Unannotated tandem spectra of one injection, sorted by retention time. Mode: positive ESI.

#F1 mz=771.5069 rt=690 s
```text
104.0212 = 17
149.0194 = 20
158.9622 = 100
184.0734 = 49
226.9511 = 97
265.9633 = 28
311.2605 = 17
337.1117 = 19
362.9267 = 51
430.9149 = 61
431.4060 = 17
431.9234 = 30
498.9008 = 52
566.8902 = 44
615.4873 = 23
634.8763 = 34
641.4818 = 19
681.9424 = 18
702.8647 = 26
767.5505 = 24
768.5880 = 40
769.6870 = 21
```

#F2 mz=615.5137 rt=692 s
```text
183.0676 = 14
209.0434 = 18
217.0988 = 19
261.1367 = 14
290.0079 = 14
314.2721 = 13
347.2861 = 18
370.8636 = 14
420.0968 = 15
421.1576 = 14
438.1301 = 15
451.2189 = 13
491.2134 = 17
582.3108 = 18
582.7574 = 14
582.8535 = 14
590.0754 = 13
606.3663 = 13
611.8950 = 13
612.3380 = 14
613.3365 = 100
613.5338 = 29
```

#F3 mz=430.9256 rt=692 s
```text
121.0424 = 9
123.0797 = 10
133.0847 = 9
149.0278 = 9
152.0829 = 10
158.9617 = 26
165.0894 = 13
201.1629 = 9
226.9509 = 100
227.9480 = 9
230.9857 = 10
294.9413 = 13
294.9789 = 10
299.1691 = 10
340.2189 = 10
343.1682 = 9
362.9175 = 13
365.0591 = 10
395.4369 = 11
415.2537 = 12
429.3153 = 21
429.3720 = 19
```

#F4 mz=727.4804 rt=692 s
```text
158.9649 = 58
198.0066 = 78
226.9545 = 100
305.9446 = 79
309.1160 = 63
309.1790 = 69
320.8628 = 59
338.9651 = 69
373.9350 = 83
419.0128 = 72
424.3482 = 63
546.5078 = 63
576.1295 = 63
589.5005 = 79
593.5504 = 58
655.2551 = 74
689.9558 = 67
706.4939 = 69
722.9337 = 65
725.2463 = 70
725.5005 = 93
725.5464 = 70
```

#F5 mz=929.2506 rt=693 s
```text
158.9624 = 42
223.0629 = 40
226.9527 = 53
267.0002 = 75
281.0485 = 43
299.0568 = 31
341.0258 = 32
355.0678 = 100
357.0738 = 36
359.0213 = 41
372.0972 = 49
373.0972 = 45
429.0883 = 49
430.9236 = 32
445.1196 = 72
447.1211 = 43
448.1223 = 32
470.3414 = 32
890.2287 = 34
926.2612 = 49
927.2722 = 48
927.5520 = 43
```

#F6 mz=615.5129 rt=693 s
```text
121.1015 = 15
125.0944 = 17
191.1769 = 16
216.9228 = 18
226.9487 = 15
277.0412 = 21
284.2701 = 17
481.2769 = 17
499.5778 = 21
523.8148 = 15
529.3204 = 16
569.3161 = 20
573.4010 = 15
590.2685 = 15
591.1776 = 24
597.9058 = 15
606.4052 = 19
612.1310 = 17
612.5298 = 16
612.9090 = 18
613.3363 = 100
613.4213 = 19
```

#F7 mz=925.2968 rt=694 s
```text
207.0308 = 16
223.0667 = 25
226.9499 = 20
267.0007 = 22
281.0489 = 31
285.0117 = 19
333.9476 = 16
355.0685 = 100
356.0705 = 39
357.0647 = 24
359.0289 = 28
371.1015 = 82
372.1028 = 32
373.0981 = 29
429.0852 = 35
430.0878 = 17
431.0898 = 15
445.1210 = 34
446.1118 = 38
859.5248 = 22
922.0092 = 27
923.0198 = 21
```

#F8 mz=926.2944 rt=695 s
```text
223.0588 = 32
281.0501 = 25
285.0052 = 19
295.1016 = 18
299.0610 = 42
326.9681 = 28
341.0149 = 41
343.0160 = 32
355.0705 = 100
356.0693 = 54
357.0666 = 28
359.0263 = 32
360.0293 = 19
371.1026 = 96
372.0956 = 20
373.0939 = 34
429.0883 = 33
431.0822 = 22
445.1222 = 35
446.1229 = 53
922.0019 = 21
924.2576 = 20
```

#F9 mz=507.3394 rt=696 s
```text
171.0613 = 31
228.9616 = 45
233.1104 = 33
242.9349 = 33
265.9751 = 30
266.1861 = 33
271.1459 = 34
301.1789 = 39
304.9733 = 52
311.2010 = 30
392.9844 = 30
428.2592 = 32
436.1839 = 32
437.2327 = 100
438.3680 = 35
441.2952 = 30
442.2964 = 32
447.3104 = 44
459.2718 = 55
469.3238 = 41
495.1683 = 30
505.2130 = 35
```

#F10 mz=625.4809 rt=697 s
```text
156.0786 = 15
184.1002 = 15
216.9168 = 18
218.9173 = 16
224.0602 = 19
252.2672 = 21
265.2735 = 16
271.9721 = 16
283.2776 = 16
337.1986 = 17
352.9033 = 17
354.9397 = 16
364.9303 = 17
403.2375 = 18
420.8811 = 15
469.2682 = 17
486.7356 = 16
516.3069 = 18
557.4833 = 16
569.3027 = 16
606.6183 = 18
623.3801 = 100
```

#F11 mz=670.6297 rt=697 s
```text
158.9601 = 17
197.9705 = 18
215.1600 = 22
226.9542 = 40
242.9319 = 22
265.9626 = 25
362.9270 = 20
368.9549 = 18
400.2908 = 21
401.2586 = 23
401.9360 = 26
402.9541 = 17
430.9135 = 34
552.5482 = 18
566.8989 = 20
585.2488 = 18
603.5927 = 21
629.3914 = 29
667.4038 = 100
668.4072 = 56
668.6166 = 20
669.0759 = 19
```

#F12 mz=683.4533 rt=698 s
```text
121.0382 = 13
158.9636 = 12
210.0488 = 14
226.9572 = 14
271.1428 = 12
323.1302 = 25
337.2771 = 13
410.3560 = 13
423.2390 = 14
427.3624 = 15
481.2561 = 15
511.9073 = 13
515.8959 = 12
613.3402 = 26
615.4918 = 100
616.4990 = 60
617.0001 = 12
617.5073 = 25
618.5182 = 23
643.5905 = 14
680.4313 = 15
681.4891 = 13
```

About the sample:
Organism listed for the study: Homo sapiens
Acquired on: maXis
Preparation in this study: Samples extracted with ethyl acetate or methanol; analysed by LC-MS/MS on a maXis qTOF instrument.
Extract: ethyl acetate
Clinical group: cystic fibrosis
Data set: Lung cysticFibrosis tandemMS
Repository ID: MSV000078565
